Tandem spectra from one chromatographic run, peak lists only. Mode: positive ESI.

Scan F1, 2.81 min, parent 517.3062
masses: [96.0793, 100.9911, 125.0589, 133.0863, 162.0947, 177.1109, 221.1405, 256.1324, 265.1651, 273.0800, 283.1725, 301.0748, 381.1112, 415.2412, 487.0666, 499.2737, 503.3069, 504.3115]
heights: [6, 6, 6, 35, 6, 25, 19, 7, 7, 6, 16, 7, 7, 9, 10, 13, 100, 30]

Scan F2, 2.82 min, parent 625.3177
masses: [107.0477, 122.0359, 141.1042, 160.0711, 165.0546, 189.1084, 193.0576, 197.0810, 243.1414, 301.1508, 314.1434, 331.1190, 401.0674, 507.2805, 525.0814, 555.1395, 621.3286, 621.9730]
heights: [78, 75, 75, 62, 88, 69, 62, 100, 69, 72, 66, 66, 75, 75, 84, 66, 69, 66]

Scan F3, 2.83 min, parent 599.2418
masses: [111.0520, 129.1021, 133.0831, 137.0598, 140.0764, 141.0546, 182.1495, 205.0487, 221.1376, 261.1282, 274.0963, 349.1859, 481.2591, 546.1820, 557.4561, 587.3268, 592.9661, 597.4296]
heights: [8, 8, 8, 8, 8, 8, 7, 8, 8, 9, 8, 10, 11, 8, 10, 100, 8, 36]

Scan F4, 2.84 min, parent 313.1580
masses: [133.0865, 149.0597, 151.0382, 160.0536, 163.0303, 164.0741, 189.0436, 208.1009, 230.1130, 233.0703, 252.1264, 277.0932, 283.1458, 291.1251, 294.1666, 295.1695, 302.6837, 305.1584]
heights: [29, 28, 78, 14, 15, 13, 31, 14, 40, 20, 14, 15, 12, 12, 38, 13, 12, 100]

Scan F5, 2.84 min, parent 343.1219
masses: [95.0106, 97.0264, 105.0309, 110.0356, 123.0080, 123.0550, 124.0805, 127.0367, 137.0240, 140.0454, 155.0723, 163.0732, 181.0500, 182.0524, 199.0613, 200.0637, 325.0898, 334.1397]
heights: [6, 6, 4, 12, 6, 4, 4, 6, 10, 12, 5, 25, 100, 22, 17, 6, 27, 4]

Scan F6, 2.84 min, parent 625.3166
masses: [151.0339, 185.0567, 196.0610, 197.0761, 201.0560, 227.1203, 238.9806, 282.1834, 296.1520, 338.1932, 365.1322, 383.1715, 393.6685, 432.2293, 569.4338, 571.3141, 614.0211, 623.2904]
heights: [30, 35, 32, 49, 35, 33, 35, 35, 32, 44, 65, 41, 41, 35, 32, 32, 32, 100]

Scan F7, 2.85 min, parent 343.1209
masses: [97.0265, 105.0346, 109.0258, 123.0043, 140.0472, 155.0703, 163.0753, 164.0792, 181.0496, 182.0538, 183.0542, 199.0599, 200.0620, 283.0829, 325.0932, 326.0914, 327.1032, 341.1996]
heights: [8, 3, 3, 5, 4, 9, 13, 4, 100, 15, 3, 13, 4, 6, 16, 5, 3, 3]

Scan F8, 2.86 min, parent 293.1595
masses: [111.0437, 133.0841, 144.0766, 163.0267, 166.0881, 188.1010, 189.0416, 207.0519, 210.1152, 227.1075, 233.0698, 239.1473, 251.0817, 263.1484, 274.1716, 277.0947, 279.0959, 285.1617]
heights: [21, 22, 30, 28, 23, 23, 74, 31, 32, 35, 100, 22, 24, 23, 34, 55, 31, 77]

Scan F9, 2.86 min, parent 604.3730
masses: [151.0974, 177.1103, 195.1220, 217.1030, 239.1506, 282.0954, 283.1701, 305.1547, 331.1746, 349.1848, 363.1729, 437.2390, 547.3276, 587.3290, 588.3333, 589.3341, 599.4715, 602.8398]
heights: [6, 9, 8, 9, 16, 6, 10, 11, 6, 14, 7, 7, 7, 100, 55, 11, 6, 6]

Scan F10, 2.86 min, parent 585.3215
masses: [99.0466, 125.0613, 133.0861, 134.0944, 155.0695, 177.1124, 217.1111, 239.1481, 243.0207, 243.1216, 262.1335, 272.1284, 283.1715, 287.1489, 293.1426, 333.1835, 349.1870, 543.2973]
heights: [40, 40, 76, 42, 71, 74, 69, 77, 44, 47, 53, 42, 50, 92, 100, 42, 95, 61]

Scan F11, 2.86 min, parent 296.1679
masses: [121.0380, 166.0866, 177.1112, 184.0924, 188.1013, 189.0428, 204.0894, 205.0904, 210.1166, 227.1682, 233.0704, 239.2401, 257.2487, 281.1390, 285.1601, 286.1441, 293.1430, 294.1494]
heights: [45, 28, 40, 25, 57, 32, 27, 25, 39, 25, 29, 58, 100, 27, 75, 32, 44, 50]

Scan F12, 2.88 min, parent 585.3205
masses: [115.0492, 133.0822, 134.0483, 145.0853, 173.0808, 208.1080, 219.9920, 221.1465, 229.1170, 330.1537, 342.2009, 349.1886, 367.1601, 411.7646, 429.7153, 556.8036, 575.6367, 583.2941]
heights: [41, 39, 43, 43, 46, 48, 39, 44, 39, 39, 43, 57, 50, 46, 46, 41, 39, 100]

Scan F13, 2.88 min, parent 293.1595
masses: [117.0905, 135.0792, 144.0781, 145.0159, 177.1201, 189.0436, 199.1226, 210.1140, 227.1142, 233.0714, 251.0794, 251.1362, 271.1344, 272.1577, 277.0998, 278.0968, 285.1592, 287.1678]
heights: [36, 37, 63, 47, 36, 46, 53, 43, 36, 83, 39, 38, 36, 34, 91, 46, 100, 36]

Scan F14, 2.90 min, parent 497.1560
masses: [105.0672, 110.0365, 140.0480, 153.0571, 155.0713, 181.0489, 182.0527, 183.1169, 199.0572, 200.0581, 240.0478, 325.0891, 326.1039, 343.1011, 344.1001, 347.1121, 355.1865, 438.2260]
heights: [6, 6, 7, 14, 5, 100, 11, 5, 13, 5, 4, 15, 5, 17, 5, 8, 5, 6]

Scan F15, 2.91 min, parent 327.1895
masses: [133.0860, 177.1123, 186.0867, 208.1013, 219.1212, 230.1142, 241.1350, 252.1256, 261.1321, 263.1517, 267.2688, 274.1370, 283.1460, 285.2775, 287.1443, 305.1577, 316.1797, 316.6842]
heights: [37, 12, 24, 18, 18, 39, 16, 38, 12, 21, 12, 16, 13, 29, 14, 24, 100, 45]

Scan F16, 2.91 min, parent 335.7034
masses: [129.0553, 133.0846, 208.0999, 230.1165, 233.0680, 241.1350, 252.1276, 274.1401, 287.1489, 305.1602, 316.1784, 316.6809, 324.6902, 325.1944, 327.1710, 327.6733, 328.1717, 331.1745]
heights: [4, 6, 7, 11, 5, 5, 7, 9, 4, 4, 23, 8, 9, 5, 100, 23, 6, 4]

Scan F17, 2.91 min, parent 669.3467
masses: [81.1143, 98.9555, 165.0980, 194.0505, 225.0843, 263.0224, 272.1085, 335.1495, 367.1144, 389.2350, 394.1851, 461.1386, 547.2000, 606.3298, 641.7175, 649.3804, 664.9351, 667.1954]
heights: [88, 100, 88, 88, 96, 84, 100, 84, 92, 84, 84, 80, 80, 92, 88, 80, 92, 88]

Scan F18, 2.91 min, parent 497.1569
masses: [142.0505, 153.0563, 181.0490, 182.0521, 199.0604, 267.1508, 271.1320, 301.1612, 337.1059, 338.1050, 343.1022, 347.1062, 357.1266, 398.2255, 403.2362, 440.2014, 494.8685, 495.1803]
heights: [9, 14, 100, 11, 15, 12, 11, 15, 24, 13, 23, 17, 11, 11, 10, 10, 13, 12]

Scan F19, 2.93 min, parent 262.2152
masses: [111.0122, 113.0260, 119.0521, 121.0038, 126.0437, 129.0231, 130.0277, 131.0342, 154.0771, 157.0564, 167.0599, 180.9980, 182.1065, 183.1099, 217.0467, 219.0866, 227.1649, 235.0666]
heights: [5, 2, 3, 2, 2, 6, 2, 8, 10, 2, 4, 3, 100, 5, 3, 5, 4, 6]

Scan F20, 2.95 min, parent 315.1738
masses: [105.0343, 133.0840, 142.0363, 149.0597, 163.0531, 166.0908, 173.1384, 189.0418, 207.0493, 231.1167, 233.0702, 251.0838, 252.0856, 263.1355, 293.0807, 295.1879, 307.1747, 313.1378]
heights: [41, 40, 29, 100, 28, 29, 28, 41, 43, 28, 64, 36, 39, 28, 30, 35, 34, 33]

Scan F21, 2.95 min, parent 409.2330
masses: [113.0258, 129.0239, 131.0390, 153.0539, 167.0573, 175.0692, 182.1070, 201.0806, 220.0939, 229.0811, 237.1094, 247.0846, 248.0903, 265.0944, 287.1512, 363.2060, 364.2092, 375.2426]
heights: [13, 12, 10, 8, 10, 10, 8, 10, 11, 9, 8, 100, 18, 16, 8, 17, 10, 8]

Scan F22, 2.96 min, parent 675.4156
masses: [111.0419, 133.0847, 155.0688, 175.0963, 177.1115, 199.0989, 213.1111, 221.1357, 239.1516, 243.1218, 261.1333, 265.1623, 287.1479, 305.1584, 349.1821, 393.2146, 419.2281, 587.3218]
heights: [31, 100, 48, 28, 79, 29, 30, 60, 41, 31, 77, 58, 49, 73, 42, 41, 34, 42]

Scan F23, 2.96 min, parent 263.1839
masses: [119.0543, 128.9621, 145.0155, 146.0041, 166.0890, 169.0970, 182.1058, 183.1079, 198.1236, 217.0457, 227.1288, 227.1638, 229.1653, 231.1228, 235.0624, 245.1356, 246.1424, 261.1308]
heights: [8, 9, 12, 8, 14, 8, 100, 17, 8, 12, 24, 13, 9, 8, 19, 15, 12, 31]

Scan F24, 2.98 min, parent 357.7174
masses: [133.0864, 177.1117, 189.0430, 219.1242, 230.1134, 241.1370, 252.1256, 261.1307, 274.1387, 305.1566, 338.1931, 338.6949, 339.1941, 346.7050, 347.2082, 349.1846, 349.6864, 350.1844]
heights: [13, 5, 6, 6, 9, 8, 9, 7, 9, 5, 36, 14, 5, 10, 9, 100, 26, 10]

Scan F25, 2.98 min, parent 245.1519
masses: [97.0620, 107.0836, 109.0829, 111.0791, 125.0963, 126.0977, 147.0339, 163.1063, 163.9402, 171.1001, 172.1050, 173.1108, 189.1123, 190.1141, 211.0898, 214.1308, 227.1269, 243.0834]
heights: [19, 15, 10, 12, 91, 15, 13, 10, 11, 100, 22, 12, 57, 13, 11, 13, 62, 10]

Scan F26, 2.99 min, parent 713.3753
masses: [95.0531, 171.0751, 187.0877, 209.0468, 314.1855, 360.2177, 379.1072, 450.2145, 454.2183, 475.1876, 583.3177, 595.2190, 610.6354, 646.6270, 653.3265, 675.7755, 678.6469, 706.5862]
heights: [63, 57, 60, 65, 100, 75, 55, 55, 63, 57, 60, 60, 75, 65, 60, 63, 57, 57]

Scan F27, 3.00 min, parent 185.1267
masses: [107.0882, 113.0300, 122.0380, 123.0791, 123.1166, 124.0825, 139.1132, 141.0568, 155.9748, 160.0709]
heights: [86, 89, 79, 86, 89, 93, 71, 100, 82, 89]

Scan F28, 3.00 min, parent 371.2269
masses: [105.0692, 121.0993, 122.0726, 133.1005, 134.1039, 137.0973, 149.1321, 163.1519, 173.1337, 189.1245, 191.1432, 209.1526, 240.1125, 337.6730, 339.1621, 348.1647, 348.6651, 349.1609]
heights: [22, 26, 15, 100, 23, 56, 12, 12, 14, 12, 62, 56, 10, 25, 10, 16, 16, 16]

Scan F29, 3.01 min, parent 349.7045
masses: [120.0453, 142.0385, 177.1119, 185.1147, 186.1174, 196.1037, 208.0978, 219.1267, 219.1757, 252.1167, 261.1007, 312.7949, 329.1570, 338.1888, 338.6941, 339.6749, 347.6545, 348.1765]
heights: [3, 4, 5, 100, 12, 3, 3, 3, 3, 3, 3, 3, 5, 5, 5, 3, 3, 3]

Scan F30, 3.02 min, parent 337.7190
masses: [133.0861, 144.0770, 166.0907, 177.1131, 188.1030, 210.1162, 221.1371, 232.1308, 233.0696, 254.1426, 318.1975, 318.6981, 319.2007, 326.7088, 327.2089, 329.1874, 329.6887, 330.1889]
heights: [13, 4, 6, 6, 13, 9, 5, 10, 5, 4, 35, 17, 5, 9, 5, 100, 31, 9]

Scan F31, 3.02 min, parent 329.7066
masses: [133.0860, 144.0764, 149.0573, 155.0982, 166.0895, 177.1117, 188.1044, 210.1159, 211.0766, 211.1159, 232.1283, 254.1444, 296.6844, 307.1718, 311.1299, 318.1941, 318.6963, 319.1973]
heights: [86, 68, 27, 16, 100, 55, 64, 78, 19, 17, 65, 16, 20, 16, 21, 21, 55, 43]

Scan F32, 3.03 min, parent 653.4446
masses: [133.0863, 134.0908, 177.1124, 221.1386, 265.1613, 309.1910, 327.2012, 337.1023, 353.2168, 397.2455, 441.2656, 485.3030, 503.2971, 547.3376, 635.3862, 636.3895, 637.3935, 651.3672]
heights: [12, 3, 25, 13, 8, 4, 4, 3, 4, 5, 3, 4, 3, 4, 100, 33, 7, 3]

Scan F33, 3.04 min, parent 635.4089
masses: [110.0674, 131.0711, 133.0862, 134.0868, 175.0955, 177.1112, 178.1146, 219.1249, 221.1375, 265.1639, 309.1886, 327.1973, 353.2184, 372.2330, 442.2740, 503.3059, 591.3596, 592.3645]
heights: [14, 29, 100, 15, 19, 60, 15, 18, 33, 37, 24, 17, 18, 13, 14, 16, 17, 17]

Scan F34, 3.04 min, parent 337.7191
masses: [133.0848, 134.0875, 177.1097, 195.0989, 195.1267, 210.1164, 217.0795, 219.1318, 241.1360, 263.1524, 307.1667, 318.1986, 318.6940, 327.2068, 329.1881, 329.6881, 335.1452, 336.1903]
heights: [15, 18, 19, 14, 11, 26, 17, 12, 27, 11, 25, 22, 18, 22, 100, 36, 12, 11]

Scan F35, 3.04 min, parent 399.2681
masses: [133.0842, 167.0710, 185.1141, 205.0860, 217.0849, 287.1461, 315.0874, 330.1102, 351.1198, 353.1035, 382.2233, 382.7185, 383.1479, 384.1545, 390.7317, 391.2323, 393.2089, 393.7113]
heights: [20, 23, 21, 21, 31, 16, 29, 23, 19, 17, 60, 31, 38, 22, 94, 61, 100, 27]

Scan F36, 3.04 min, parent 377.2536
masses: [133.0862, 177.1117, 230.1137, 241.1351, 252.1250, 274.1389, 285.1599, 296.1537, 349.1843, 360.2068, 360.7083, 361.2101, 368.7200, 369.2225, 369.7208, 371.1982, 371.7003, 372.1998]
heights: [10, 5, 4, 6, 7, 6, 4, 4, 7, 90, 30, 7, 61, 20, 4, 100, 29, 4]

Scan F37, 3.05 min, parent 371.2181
masses: [133.0857, 177.1110, 208.1003, 219.1223, 230.1127, 241.1364, 252.1267, 263.1484, 274.1401, 285.1626, 296.1525, 307.1749, 349.1855, 360.2072, 360.7081, 361.2099, 368.7193, 369.2196]
heights: [30, 9, 7, 12, 11, 15, 13, 13, 15, 10, 6, 5, 7, 100, 51, 15, 19, 10]

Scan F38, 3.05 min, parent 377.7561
masses: [133.0862, 208.0992, 230.1136, 241.1347, 252.1259, 263.1484, 274.1391, 285.1608, 296.1540, 349.1840, 360.2070, 360.7082, 361.2092, 368.7200, 369.2211, 371.1977, 371.6991, 372.2000]
heights: [10, 4, 5, 4, 5, 4, 5, 5, 6, 5, 69, 29, 6, 53, 20, 100, 37, 9]

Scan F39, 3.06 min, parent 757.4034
masses: [93.0652, 129.0658, 135.0837, 196.0635, 217.0587, 271.0861, 310.1354, 387.6713, 441.1904, 461.1982, 519.1707, 550.2082, 595.3500, 600.2017, 663.6230, 700.4164, 742.7199, 755.3595]
heights: [51, 51, 47, 51, 54, 47, 51, 56, 47, 51, 49, 49, 58, 56, 56, 51, 54, 100]

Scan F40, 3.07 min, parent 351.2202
masses: [133.0858, 144.0772, 155.0987, 166.0896, 177.1121, 188.1038, 199.1252, 210.1160, 221.1382, 232.1292, 243.1512, 254.1427, 265.1645, 340.2095, 340.7110, 341.2124, 348.7240, 349.2208]
heights: [38, 11, 5, 14, 25, 23, 11, 17, 26, 14, 15, 9, 8, 100, 48, 8, 14, 10]

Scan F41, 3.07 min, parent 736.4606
masses: [111.0426, 133.0846, 156.0742, 177.1112, 217.1090, 219.1199, 221.1405, 239.1432, 265.1641, 287.1518, 349.1852, 371.2360, 393.2065, 545.2086, 613.3414, 719.4056, 720.4128, 721.4106]
heights: [14, 11, 7, 9, 6, 6, 9, 6, 6, 12, 7, 6, 9, 6, 6, 100, 36, 15]

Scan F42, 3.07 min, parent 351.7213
masses: [133.0857, 144.0773, 166.0903, 177.1124, 178.1190, 188.1028, 199.1263, 210.1157, 221.1375, 232.1308, 243.1499, 254.1424, 276.1551, 340.2091, 340.7108, 341.2122, 349.2253, 349.7198]
heights: [59, 36, 67, 46, 10, 92, 12, 65, 33, 41, 17, 26, 15, 16, 100, 44, 16, 11]

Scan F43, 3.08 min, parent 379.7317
masses: [97.0993, 125.0956, 129.0545, 133.0849, 150.0650, 171.1018, 172.1062, 177.1102, 189.1119, 190.1126, 208.1012, 230.1086, 248.1405, 249.1424, 261.1341, 287.1523, 348.1736, 371.1939]
heights: [7, 19, 8, 18, 8, 88, 11, 7, 100, 13, 6, 8, 86, 15, 7, 9, 6, 8]

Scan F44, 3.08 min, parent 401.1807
masses: [99.0430, 111.0435, 112.0767, 113.0660, 133.0854, 177.1102, 185.1164, 203.0821, 211.0934, 212.0980, 239.0960, 241.1374, 246.0610, 252.1263, 272.1464, 319.1030, 383.1628, 393.2170]
heights: [5, 5, 5, 5, 8, 12, 10, 6, 100, 7, 7, 5, 5, 5, 7, 5, 11, 11]

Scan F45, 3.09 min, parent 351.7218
masses: [133.0855, 144.0773, 166.0902, 177.1142, 188.1044, 199.1225, 200.1274, 210.1163, 221.1375, 232.1295, 243.1549, 254.1424, 329.1855, 340.2083, 340.7111, 341.2112, 341.7083, 349.2234]
heights: [67, 36, 68, 44, 58, 18, 12, 33, 13, 46, 16, 29, 20, 19, 100, 49, 12, 15]

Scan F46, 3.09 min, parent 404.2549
masses: [99.0450, 111.0424, 133.0854, 155.0685, 177.1129, 197.1098, 219.1227, 241.1362, 263.1485, 285.1617, 305.1624, 307.1729, 393.2115, 393.7127, 394.2142, 401.1942, 401.7133, 402.2221]
heights: [14, 10, 32, 12, 29, 9, 23, 17, 15, 23, 12, 9, 100, 81, 14, 12, 15, 25]

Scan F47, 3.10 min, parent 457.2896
masses: [133.0849, 155.0714, 177.1085, 239.0860, 239.1507, 250.1353, 263.1515, 283.1769, 294.1672, 316.1693, 327.1996, 338.1892, 377.1357, 380.2037, 434.1985, 435.2508, 446.7365, 454.2244]
heights: [100, 43, 62, 78, 73, 43, 48, 60, 40, 40, 64, 43, 43, 46, 62, 68, 41, 51]

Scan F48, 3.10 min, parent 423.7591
masses: [129.0525, 133.0866, 217.1087, 252.1253, 261.1281, 274.1414, 404.2357, 404.7364, 405.1959, 405.2390, 412.7480, 413.2472, 413.7487, 415.2246, 415.7263, 416.2279, 421.2608, 421.7632]
heights: [12, 17, 10, 10, 13, 11, 17, 17, 10, 15, 57, 53, 16, 100, 31, 18, 23, 12]

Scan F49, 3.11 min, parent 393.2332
masses: [133.0863, 177.1124, 219.1237, 230.1141, 241.1362, 252.1269, 263.1499, 274.1394, 285.1628, 296.1542, 305.1588, 307.1743, 349.1833, 382.2210, 382.7222, 383.2235, 390.7344, 391.2342]
heights: [25, 11, 6, 10, 10, 10, 11, 11, 7, 7, 5, 5, 5, 100, 52, 16, 26, 18]

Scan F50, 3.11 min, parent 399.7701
masses: [133.0860, 177.1126, 252.1268, 263.1490, 274.1404, 296.1531, 303.1426, 331.1721, 349.1849, 382.2200, 382.7221, 383.2224, 390.7342, 391.2339, 391.7352, 393.2117, 393.7129, 394.2147]
heights: [8, 4, 4, 3, 4, 4, 2, 3, 5, 61, 19, 6, 79, 26, 9, 100, 38, 7]

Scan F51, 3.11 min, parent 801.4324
masses: [152.0863, 177.0899, 186.1237, 238.0838, 277.0931, 314.1434, 337.1516, 345.1384, 353.1327, 384.1876, 419.1236, 498.2550, 507.1954, 518.2563, 646.3695, 742.2544, 754.2733, 797.4871]
heights: [66, 60, 60, 66, 100, 69, 66, 66, 60, 63, 69, 71, 66, 63, 80, 77, 69, 83]

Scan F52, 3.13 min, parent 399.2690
masses: [133.0869, 230.1154, 241.1345, 263.1491, 274.1407, 285.1599, 296.1560, 307.1738, 382.2204, 382.7210, 383.2225, 390.7335, 391.1915, 391.2351, 391.7341, 393.2113, 393.7119, 394.2137]
heights: [8, 5, 5, 4, 4, 3, 4, 4, 51, 18, 3, 51, 3, 21, 7, 100, 34, 6]

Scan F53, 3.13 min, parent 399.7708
masses: [133.0843, 177.1115, 219.1191, 252.1279, 296.1504, 331.1736, 347.1651, 349.1851, 382.2197, 382.7213, 383.2216, 390.7329, 391.1923, 391.2338, 391.7367, 393.2110, 393.7126, 394.2161]
heights: [15, 9, 6, 5, 6, 7, 5, 6, 58, 21, 6, 78, 6, 21, 8, 100, 33, 9]

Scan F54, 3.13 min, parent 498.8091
masses: [107.0472, 133.0867, 239.1471, 300.1671, 305.1511, 337.1015, 349.1884, 393.2111, 437.2366, 479.2812, 479.7839, 480.2769, 487.7900, 488.2933, 490.2690, 490.7719, 496.3053, 496.8090]
heights: [15, 43, 22, 17, 17, 32, 24, 32, 25, 46, 24, 17, 57, 67, 100, 65, 16, 28]

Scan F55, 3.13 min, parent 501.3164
masses: [139.0781, 239.1482, 261.1249, 337.1022, 349.1810, 415.2467, 437.2343, 468.2627, 481.2726, 490.2675, 490.7684, 491.2720, 491.7775, 498.2504, 498.7691, 499.1709, 499.2858, 499.7840]
heights: [23, 22, 28, 24, 31, 24, 26, 32, 21, 93, 100, 40, 36, 85, 53, 21, 65, 24]

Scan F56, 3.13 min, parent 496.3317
masses: [133.0838, 195.1321, 199.0975, 305.1548, 317.1751, 337.1037, 349.1844, 454.2354, 476.2359, 479.2203, 479.2784, 479.7780, 487.7930, 488.2912, 488.7982, 490.2712, 490.7722, 491.2708]
heights: [41, 14, 10, 12, 27, 14, 12, 13, 14, 12, 42, 14, 60, 38, 21, 100, 63, 15]

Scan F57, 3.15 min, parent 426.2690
masses: [99.0435, 133.0855, 177.1131, 197.1071, 219.1212, 221.1345, 241.1338, 263.1495, 265.1384, 267.1193, 283.1751, 285.1620, 307.1756, 415.2230, 415.7283, 416.2314, 423.7422, 424.2397]
heights: [47, 89, 85, 38, 63, 65, 100, 49, 68, 30, 49, 93, 31, 99, 63, 39, 30, 44]

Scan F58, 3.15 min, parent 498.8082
masses: [107.0472, 111.0436, 133.0847, 199.0978, 250.1394, 337.1074, 349.1894, 393.2191, 426.2513, 437.2343, 479.2779, 479.7826, 487.7904, 488.2929, 490.2702, 490.7663, 491.2726, 496.3032]
heights: [16, 20, 30, 25, 24, 14, 21, 15, 25, 21, 37, 21, 45, 40, 100, 53, 18, 18]

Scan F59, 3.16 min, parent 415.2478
masses: [133.0859, 177.1117, 230.1138, 241.1348, 252.1268, 263.1484, 274.1406, 285.1624, 296.1526, 307.1752, 318.1656, 391.1929, 393.2098, 404.2334, 404.7346, 405.2372, 412.7463, 413.2476]
heights: [27, 16, 11, 8, 11, 10, 15, 13, 12, 10, 10, 7, 10, 100, 52, 19, 40, 37]

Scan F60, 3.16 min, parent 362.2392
masses: [124.0782, 131.0707, 133.0852, 146.0960, 155.0983, 163.0754, 177.1113, 199.1253, 219.1200, 221.1393, 222.1427, 243.1516, 263.1440, 265.1655, 283.1705, 309.1900, 344.2468, 360.7107]
heights: [25, 11, 100, 11, 31, 22, 65, 45, 11, 63, 12, 40, 15, 22, 8, 13, 10, 11]

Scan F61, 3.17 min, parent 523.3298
masses: [133.0865, 137.0587, 177.1111, 239.1472, 343.1053, 349.1830, 393.2082, 437.2377, 512.2829, 512.7859, 512.8394, 513.2807, 513.7837, 514.2811, 520.2640, 520.7933, 521.2951, 521.7960]
heights: [26, 8, 12, 10, 8, 10, 10, 11, 100, 77, 9, 30, 9, 8, 39, 71, 40, 21]

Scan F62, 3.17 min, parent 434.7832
masses: [133.0849, 239.1505, 275.0886, 276.1541, 305.1566, 307.1771, 321.1220, 331.1750, 404.2384, 423.2122, 423.7103, 424.2118, 426.2504, 426.7543, 427.7547, 431.6911, 432.2320, 432.7145]
heights: [91, 38, 34, 33, 37, 34, 34, 37, 36, 34, 100, 91, 98, 48, 61, 47, 71, 43]

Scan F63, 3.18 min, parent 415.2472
masses: [133.0862, 177.1110, 230.1118, 241.1363, 252.1269, 263.1487, 274.1411, 285.1633, 296.1520, 307.1750, 318.1659, 391.1916, 393.2119, 404.2339, 404.7361, 405.2356, 412.7462, 413.2457]
heights: [41, 18, 12, 12, 18, 12, 23, 14, 13, 8, 12, 9, 8, 100, 70, 22, 55, 35]

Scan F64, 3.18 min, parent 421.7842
masses: [133.0854, 177.1124, 230.1122, 252.1252, 285.1625, 305.1575, 375.1979, 391.1927, 393.2124, 404.2330, 404.7346, 405.2374, 412.7473, 413.2479, 413.7496, 415.2244, 415.7256, 416.2274]
heights: [12, 7, 5, 5, 4, 5, 5, 5, 5, 34, 17, 6, 77, 31, 10, 100, 46, 13]

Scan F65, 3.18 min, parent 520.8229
masses: [133.0867, 137.0574, 305.1558, 349.1849, 375.2000, 393.2089, 437.2345, 481.2600, 501.2946, 501.7885, 509.8051, 510.3078, 510.8102, 512.2828, 512.7841, 513.2885, 518.3157, 518.8170]
heights: [16, 6, 9, 10, 6, 11, 8, 6, 22, 20, 42, 23, 6, 100, 62, 9, 30, 7]

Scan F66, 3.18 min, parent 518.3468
masses: [133.0860, 217.1019, 243.1252, 277.1024, 287.1409, 305.1633, 349.1824, 393.2116, 478.7866, 501.2911, 501.7888, 502.3021, 509.8037, 510.3051, 510.8078, 512.2838, 512.7850, 513.2830]
heights: [11, 12, 10, 11, 12, 11, 13, 28, 9, 58, 17, 9, 97, 43, 23, 100, 60, 9]

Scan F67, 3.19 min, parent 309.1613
masses: [99.0406, 149.0952, 156.0718, 167.1017, 181.1156, 197.1397, 234.1338, 245.0735, 291.1331, 292.1357, 301.0646, 307.1508]
heights: [6, 6, 7, 6, 6, 6, 7, 6, 100, 26, 6, 4]

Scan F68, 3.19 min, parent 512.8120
masses: [134.0870, 177.1123, 217.1051, 221.1396, 261.1315, 393.2078, 438.2431, 459.7579, 481.2580, 490.2646, 495.2623, 501.2913, 501.7965, 502.3070, 502.7939, 509.8059, 510.3026, 510.8117]
heights: [22, 20, 20, 17, 22, 66, 18, 23, 19, 19, 17, 98, 51, 21, 22, 100, 86, 27]

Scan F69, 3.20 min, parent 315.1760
masses: [101.0710, 103.0562, 105.0326, 105.0689, 107.0495, 108.0516, 133.0213, 133.0642, 134.0674, 149.0588, 150.0677, 159.0815, 169.1201, 177.0906, 191.1075, 219.1641, 282.1909, 298.1448]
heights: [4, 5, 5, 21, 100, 5, 4, 81, 11, 20, 4, 4, 4, 17, 8, 4, 4, 5]

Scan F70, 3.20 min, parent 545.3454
masses: [111.0428, 133.0851, 155.0697, 217.1049, 243.1238, 261.1316, 305.1560, 393.2108, 459.2164, 523.3029, 534.2947, 534.7958, 535.2982, 535.7989, 542.2764, 542.8081, 543.3084, 543.8122]
heights: [9, 17, 8, 11, 13, 8, 10, 11, 8, 13, 100, 66, 38, 11, 53, 90, 48, 26]

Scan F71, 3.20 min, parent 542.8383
masses: [111.0446, 133.0861, 177.1102, 305.1561, 393.2105, 437.2369, 523.3035, 523.8068, 531.8177, 532.3190, 532.8196, 533.3229, 534.2946, 534.7968, 535.2982, 540.3312, 540.8333, 541.3309]
heights: [7, 15, 8, 11, 14, 6, 30, 12, 44, 36, 14, 9, 100, 56, 18, 33, 25, 16]

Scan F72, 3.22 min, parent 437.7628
masses: [133.0860, 177.1124, 252.1269, 263.1493, 274.1397, 285.1635, 296.1529, 318.1648, 340.1814, 393.2102, 426.2473, 426.7465, 427.2488, 434.7595, 435.2233, 435.2607, 435.7611, 436.2607]
heights: [85, 31, 43, 26, 39, 25, 36, 39, 24, 32, 87, 100, 43, 68, 22, 71, 58, 21]

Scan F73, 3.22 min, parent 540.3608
masses: [133.0858, 181.0485, 243.1246, 305.1556, 349.1860, 393.2107, 437.2371, 459.2233, 481.2687, 523.2995, 523.8052, 531.8154, 532.3198, 532.8183, 533.8199, 534.2955, 534.7950, 535.2970]
heights: [24, 7, 8, 13, 16, 15, 11, 7, 11, 19, 12, 68, 42, 17, 6, 100, 52, 21]

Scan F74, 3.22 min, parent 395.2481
masses: [133.0864, 155.1014, 161.0585, 177.1121, 188.1032, 199.1241, 210.1166, 219.1198, 221.1420, 232.1286, 243.1496, 254.1439, 276.1547, 384.2352, 384.7360, 385.2379, 392.7472, 393.2441]
heights: [36, 21, 19, 37, 46, 33, 40, 19, 28, 37, 22, 45, 23, 100, 81, 28, 80, 21]

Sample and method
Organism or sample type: Homo sapiens
Instrument: maXis
Study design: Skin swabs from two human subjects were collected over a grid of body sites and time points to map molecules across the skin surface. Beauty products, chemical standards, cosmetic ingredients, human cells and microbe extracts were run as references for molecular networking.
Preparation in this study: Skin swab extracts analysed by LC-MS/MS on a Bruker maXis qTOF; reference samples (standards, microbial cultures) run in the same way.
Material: skin swab
Title: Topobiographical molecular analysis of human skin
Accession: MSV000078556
